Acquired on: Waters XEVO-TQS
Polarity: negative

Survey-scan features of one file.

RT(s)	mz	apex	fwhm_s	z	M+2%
16	89.174	1.5e6	16	-	-
21	498.247	1.4e6	18	-	-
21	136.040	1.3e6	18	-	-
24	217.411	1.1e6	11	-	-
24	268.562	1.0e6	18	-	-
34	248.972	1.5e6	18	-	-
34	267.154	1.5e6	45	-	-
34	216.386	1.3e6	66	-	-
40	451.838	1.5e6	21	-	-
40	479.299	1.5e6	26	-	-
40	227.334	1.3e6	29	-	-
42	157.359	1.1e6	29	-	-
45	227.270	1.2e6	16	-	-
47	232.839	1.5e6	21	-	-
50	157.295	1.3e6	34	-	-
55	88.790	1.4e6	16	-	-
58	173.300	1.5e6	26	-	-
61	265.169	1.5e6	66	-	-
61	146.475	1.5e6	29	-	-
61	268.818	1.3e6	16	-	-
61	60.043	1.1e6	21	-	-
61	268.690	1.0e6	21	-	-
63	268.946	1.5e6	53	-	-
63	124.067	1.4e6	34	-	-
63	116.448	1.3e6	71	-	-
63	576.404	1.1e6	16	-	-
66	146.667	1.4e6	24	-	-
66	243.595	9.9e5	16	-	-
69	227.206	1.4e6	24	-	-
69	174.773	1.3e6	16	-	-
69	324.833	9.3e5	32	-	-
71	275.092	1.4e6	37	-	-
71	367.083	1.1e6	26	-	-
71	232.775	1.0e6	13	-	-
74	479.043	1.5e6	34	-	-
74	265.105	1.3e6	18	-	-
74	201.022	1.2e6	16	-	-
79	293.081	1.5e6	18	-	-
79	269.330	1.2e6	18	-	-
79	161.008	1.2e6	16	-	-
82	264.657	1.4e6	66	-	-
82	120.866	1.3e6	18	-	-
82	269.202	1.1e6	18	-	-
84	284.566	1.1e6	16	-	-
90	227.014	1.5e6	32	-	-
90	265.297	1.2e6	18	-	-
92	125.988	1.0e6	24	-	-
95	116.512	1.4e6	26	-	-
95	249.036	1.2e6	24	-	-
98	119.073	1.6e6	29	-	-
98	159.088	1.2e6	26	-	-
100	119.137	1.3e6	13	-	-
100	120.674	1.2e6	66	-	-
103	136.040	1.4e6	58	-	-
103	114.464	1.3e6	24	-	-
103	121.250	1.1e6	13	-	-
103	59.850	9.0e5	26	-	-
105	160.752	1.6e6	21	-	-
105	297.178	1.3e6	13	-	-
105	137.256	1.1e6	21	-	-
108	264.913	1.5e6	90	-	-
108	136.168	1.5e6	45	-	-
108	266.641	1.5e6	63	-	-
108	127.973	1.4e6	71	-	-
108	269.266	1.1e6	29	-	-
108	499.399	1.1e6	18	-	-
108	120.866	9.0e5	21	-	-
116	169.139	1.6e6	58	-	-
116	93.336	1.5e6	34	-	-
116	198.973	1.1e6	29	-	-
116	451.710	1.1e6	47	-	-
116	165.362	9.7e5	32	-	-
119	265.297	1.4e6	13	-	-
119	311.005	1.0e6	16	-	-
121	119.009	1.5e6	97	-	-
121	121.186	1.5e6	40	-	-
124	169.203	1.6e6	40	-	-
124	157.039	1.5e6	68	-	-
124	479.555	1.5e6	24	-	-
124	120.802	1.4e6	84	-	-
124	126.116	1.1e6	26	-	-
127	201.150	1.5e6	18	-	-
127	266.897	1.5e6	90	-	-
127	265.233	1.4e6	21	-	-
127	256.590	1.4e6	37	-	-
127	232.839	1.3e6	18	-	-
127	135.655	1.2e6	16	-	-
132	159.024	1.3e6	18	-	-
132	124.003	1.2e6	34	-	-
132	256.526	1.2e6	18	-	-
132	268.690	9.6e5	26	-	-
134	268.818	1.5e6	18	-	-
134	268.754	1.3e6	29	-	-
134	128.037	1.3e6	29	-	-
134	200.637	1.1e6	34	-	-
137	159.088	1.3e6	26	-	-
137	124.131	1.2e6	24	-	-
140	499.207	1.6e6	21	-	-
140	266.705	1.4e6	121	-	-
140	265.169	1.4e6	16	-	-
140	124.195	1.2e6	40	-	-
140	232.775	1.1e6	34	-	-
140	366.891	9.7e5	18	-	-
140	293.017	9.2e5	26	-	-
142	136.616	1.6e6	29	-	-
142	118.753	1.1e6	32	-	-
142	168.755	1.1e6	16	-	-
145	479.299	1.5e6	42	-	-
145	293.145	1.2e6	21	-	-
148	265.041	1.6e6	74	-	-
148	268.882	1.4e6	63	-	-
148	264.785	1.3e6	82	-	-
148	274.708	1.1e6	34	-	-
150	120.866	1.4e6	24	-	-
150	125.732	9.9e5	24	-	-
153	284.502	1.2e6	45	-	-
153	123.747	9.2e5	21	-	-
155	249.036	1.2e6	24	-	-
155	256.526	1.2e6	16	-	-
158	135.911	1.4e6	34	-	-
161	241.226	1.3e6	21	-	-
163	284.246	1.6e6	32	-	-
163	164.465	1.1e6	45	-	-
163	479.171	9.9e5	29	-	-
163	118.817	9.7e5	42	-	-
166	267.089	1.5e6	50	-	-
166	201.022	1.3e6	26	-	-
169	136.104	1.6e6	47	-	-
169	152.301	1.4e6	16	-	-
169	168.947	1.4e6	18	-	-
169	59.979	1.3e6	29	-	-
169	158.832	1.2e6	26	-	-
169	169.203	1.1e6	26	-	-
169	265.169	8.5e5	21	-	-
171	241.162	1.4e6	26	-	-
171	479.363	1.4e6	82	-	-
171	171.124	1.1e6	32	-	-
174	200.894	1.6e6	34	-	-
174	264.721	1.5e6	24	-	-
174	232.711	1.4e6	13	-	-
174	479.043	1.4e6	40	-	-
174	233.096	1.2e6	45	-	-
174	158.639	1.2e6	32	-	-
174	121.250	1.1e6	32	-	-
174	170.740	1.0e6	26	-	-
174	172.532	7.3e5	16	-	-
177	136.168	1.3e6	26	-	-
177	248.780	1.2e6	21	-	-
177	134.951	1.1e6	26	-	-
179	116.769	1.5e6	58	-	-
179	269.202	1.2e6	55	-	-
179	156.591	1.2e6	45	-	-
179	174.773	1.0e6	53	-	-
182	269.394	1.2e6	40	-	-
184	269.266	1.4e6	29	-	-
184	88.534	1.2e6	76	-	-
184	499.143	1.1e6	29	-	-
187	136.552	1.3e6	53	-	-
187	116.704	1.1e6	71	-	-
187	137.384	9.9e5	18	-	-
187	128.037	9.4e5	16	-	-
187	217.475	8.4e5	32	-	-
190	170.676	1.1e6	26	-	-
190	227.078	8.7e5	29	-	-
192	123.939	1.5e6	24	-	-
192	123.811	1.4e6	108	-	-
192	498.567	1.3e6	13	-	-
192	125.476	1.2e6	24	-	-
192	92.631	1.2e6	24	-	-
192	255.886	9.5e5	21	-	-
195	256.334	1.6e6	18	-	-
195	174.581	1.3e6	37	-	-
195	216.386	1.1e6	32	-	-
195	123.555	1.1e6	18	-	-
195	479.235	1.1e6	21	-	-
195	117.153	1.0e6	32	-	-
198	93.272	1.5e6	24	-	-
198	135.655	1.2e6	37	-	-
198	181.239	8.3e5	29	-	-
198	227.270	7.1e5	42	-	-
200	232.839	1.5e6	29	-	-
200	174.837	1.5e6	34	-	-
200	134.823	8.8e5	18	-	-
203	479.107	1.3e6	42	-	-
203	154.990	1.2e6	47	-	-
203	284.182	1.1e6	34	-	-
203	227.142	1.0e6	18	-	-
203	137.832	7.7e5	13	-	-
206	293.273	1.4e6	16	-	-
206	266.705	1.3e6	24	-	-
206	168.499	1.3e6	18	-	-
206	283.798	1.2e6	32	-	-
206	232.583	1.1e6	24	-	-
206	187.321	1.1e6	21	-	-
206	187.065	8.4e5	11	-	-
206	173.236	8.2e5	40	-	-
208	186.873	1.4e6	47	-	-
208	268.690	1.4e6	42	-	-
208	284.118	1.2e6	71	-	-
208	136.616	1.1e6	24	-	-
208	479.299	7.4e5	18	-	-
211	269.074	1.1e6	32	-	-
211	156.719	1.1e6	21	-	-
211	128.101	1.0e6	37	-	-
213	232.647	1.6e6	11	-	-
213	156.975	1.4e6	18	-	-
213	151.917	1.3e6	32	-	-
213	172.532	1.2e6	24	-	-
213	499.143	1.0e6	18	-	-
216	451.582	1.3e6	29	-	-
216	215.042	1.3e6	24	-	-
216	265.361	9.0e5	11	-	-
219	201.022	1.3e6	18	-	-
219	284.246	1.2e6	11	-	-
219	341.285	1.0e6	42	-	-
219	479.555	9.1e5	24	-	-
219	690.787	8.1e5	24	-	-
221	172.660	1.5e6	21	-	-
221	200.637	1.3e6	29	-	-
221	168.883	1.3e6	45	-	-
221	169.139	1.2e6	16	-	-
221	168.947	1.2e6	37	-	-
221	341.093	1.1e6	13	-	-
221	127.717	9.5e5	24	-	-
221	119.265	8.5e5	26	-	-
224	269.138	1.3e6	26	-	-
224	233.096	1.3e6	13	-	-
224	93.080	1.3e6	61	-	-
224	284.310	1.2e6	13	-	-
224	283.734	1.1e6	26	-	-
227	151.981	1.4e6	76	-	-
227	157.167	1.2e6	24	-	-
227	226.950	8.3e5	18	-	-
229	59.979	1.5e6	21	-	-
229	478.979	1.4e6	45	-	-
229	156.591	1.3e6	26	-	-
229	137.192	1.1e6	18	-	-
229	152.301	8.2e5	24	-	-
232	137.256	1.5e6	84	-	-
232	92.952	1.5e6	61	-	-
232	248.716	1.4e6	26	-	-
232	256.078	1.4e6	95	-	-
232	92.567	1.2e6	42	-	-
232	118.881	1.0e6	13	-	-
235	172.532	1.3e6	21	-	-
235	124.131	1.1e6	26	-	-
235	240.842	1.0e6	16	-	-
235	128.037	1.0e6	24	-	-
237	498.951	1.4e6	79	-	-
237	93.016	1.3e6	92	-	-
240	88.790	1.3e6	50	-	-
240	187.193	1.1e6	40	-	-
240	117.025	9.8e5	26	-	-
240	88.534	8.9e5	32	-	-
242	127.652	1.2e6	16	-	-
242	59.786	8.2e5	26	-	-
245	158.896	1.5e6	37	-	-
245	156.719	1.2e6	42	-	-
245	125.732	9.9e5	16	-	-
245	248.780	9.6e5	37	-	-
248	267.025	1.2e6	55	-	-
248	93.272	1.2e6	45	-	-
248	128.229	1.2e6	29	-	-
248	156.975	1.2e6	26	-	-
248	156.655	1.0e6	16	-	-
248	60.235	1.0e6	18	-	-
248	196.860	9.8e5	21	-	-
248	292.633	8.4e5	24	-	-
250	60.171	1.3e6	29	-	-
250	141.417	1.3e6	21	-	-
250	268.818	1.2e6	79	-	-
250	240.906	1.2e6	21	-	-
250	255.758	1.2e6	13	-	-
250	172.468	9.1e5	16	-	-
253	92.695	1.3e6	97	-	-
253	125.924	9.3e5	18	-	-
256	479.363	1.2e6	18	-	-
256	232.583	9.9e5	24	-	-
256	95.256	8.3e5	24	-	-
258	281.045	1.3e6	16	-	-
258	269.074	1.3e6	24	-	-
258	241.034	1.1e6	24	-	-
258	449.597	1.1e6	34	-	-
258	479.555	1.1e6	37	-	-
261	88.598	1.5e6	34	-	-
261	283.926	1.4e6	29	-	-
261	157.039	1.3e6	13	-	-
261	186.873	1.3e6	32	-	-
261	266.769	1.1e6	40	-	-
261	284.182	9.1e5	34	-	-
264	292.697	1.4e6	29	-	-
264	265.169	1.3e6	26	-	-
264	256.398	1.2e6	24	-	-
264	95.064	1.2e6	34	-	-
264	187.321	1.1e6	18	-	-
264	93.080	1.1e6	13	-	-
264	171.700	9.5e5	11	-	-
266	156.847	1.6e6	32	-	-
266	128.101	1.5e6	21	-	-
266	169.011	1.4e6	21	-	-
266	168.691	1.1e6	26	-	-
266	135.911	9.3e5	24	-	-
266	232.711	8.1e5	18	-	-
269	94.552	1.2e6	47	-	-
269	286.551	1.0e6	16	-	-
269	200.765	1.0e6	24	-	-
271	265.041	1.4e6	18	-	-
271	498.567	1.3e6	55	-	-
271	127.909	1.2e6	61	-	-
271	128.229	1.1e6	29	-	-
271	293.273	1.1e6	37	-	-
274	341.349	1.3e6	16	-	-
274	214.978	1.3e6	21	-	-
274	158.832	1.3e6	47	-	-
274	137.320	1.1e6	29	-	-
274	168.755	1.1e6	18	-	-
274	340.837	9.9e5	40	-	-
274	123.811	9.0e5	24	-	-
277	341.221	1.4e6	50	-	-
277	118.817	1.3e6	66	-	-
277	118.881	1.2e6	76	-	-
277	127.973	1.0e6	24	-	-
277	266.897	1.0e6	16	-	-
277	164.401	9.2e5	34	-	-
279	168.883	1.6e6	21	-	-
279	340.901	1.4e6	42	-	-
279	451.454	1.4e6	79	-	-
279	478.595	1.4e6	126	-	-
279	451.518	1.3e6	121	-	-
279	146.539	9.9e5	16	-	-
282	118.945	1.6e6	47	-	-
282	92.823	9.8e5	32	-	-
282	158.768	8.7e5	26	-	-
282	59.914	7.8e5	18	-	-
285	269.138	1.5e6	40	-	-
285	114.464	1.5e6	26	-	-
285	499.143	1.5e6	34	-	-
285	126.052	1.4e6	55	-	-
285	199.165	1.2e6	24	-	-
285	268.946	1.0e6	40	-	-
287	227.014	1.5e6	37	-	-
287	283.734	1.4e6	42	-	-
287	119.073	1.3e6	32	-	-
287	119.009	1.2e6	42	-	-
287	147.244	1.2e6	24	-	-
287	151.853	8.6e5	18	-	-
290	117.153	1.4e6	21	-	-
290	138.152	1.3e6	24	-	-
290	151.917	9.4e5	16	-	-
293	89.238	1.4e6	16	-	-
293	123.619	1.4e6	26	-	-
293	137.256	1.4e6	121	-	-
293	88.726	1.4e6	50	-	-
293	172.468	1.3e6	29	-	-
293	248.780	8.0e5	21	-	-
293	281.045	7.4e5	18	-	-
295	200.829	1.6e6	79	-	-
295	227.206	1.5e6	26	-	-
295	123.875	1.5e6	40	-	-
295	141.417	1.4e6	21	-	-
295	128.037	1.3e6	13	-	-
295	136.808	1.3e6	32	-	-
295	284.182	1.3e6	26	-	-
295	265.105	1.2e6	21	-	-
295	266.833	1.2e6	16	-	-
295	151.725	1.1e6	18	-	-
295	95.256	1.0e6	11	-	-
295	233.031	9.1e5	21	-	-
295	135.975	9.0e5	29	-	-
298	135.591	1.3e6	21	-	-
298	136.936	1.3e6	26	-	-
298	284.438	1.0e6	16	-	-
298	479.235	9.3e5	24	-	-
298	267.154	9.1e5	26	-	-
300	264.977	1.6e6	74	-	-
300	187.129	1.5e6	26	-	-
300	478.979	1.4e6	16	-	-
300	283.926	1.2e6	40	-	-
300	283.990	9.4e5	63	-	-
303	168.755	1.6e6	32	-	-
303	136.616	1.5e6	29	-	-
303	169.075	1.3e6	32	-	-
303	136.040	1.1e6	37	-	-
303	479.427	1.0e6	18	-	-
306	255.950	1.5e6	21	-	-
306	264.657	1.2e6	29	-	-
306	210.881	1.0e6	18	-	-
306	187.193	9.8e5	61	-	-
306	253.197	9.6e5	26	-	-
308	498.759	1.4e6	24	-	-
308	266.897	1.2e6	47	-	-
308	138.024	1.2e6	24	-	-
308	157.039	1.2e6	42	-	-
308	154.798	1.2e6	21	-	-
308	125.860	1.1e6	11	-	-
311	340.645	1.5e6	29	-	-
311	498.439	1.1e6	53	-	-
311	232.711	1.0e6	24	-	-
311	267.025	9.5e5	32	-	-
311	168.947	9.1e5	18	-	-
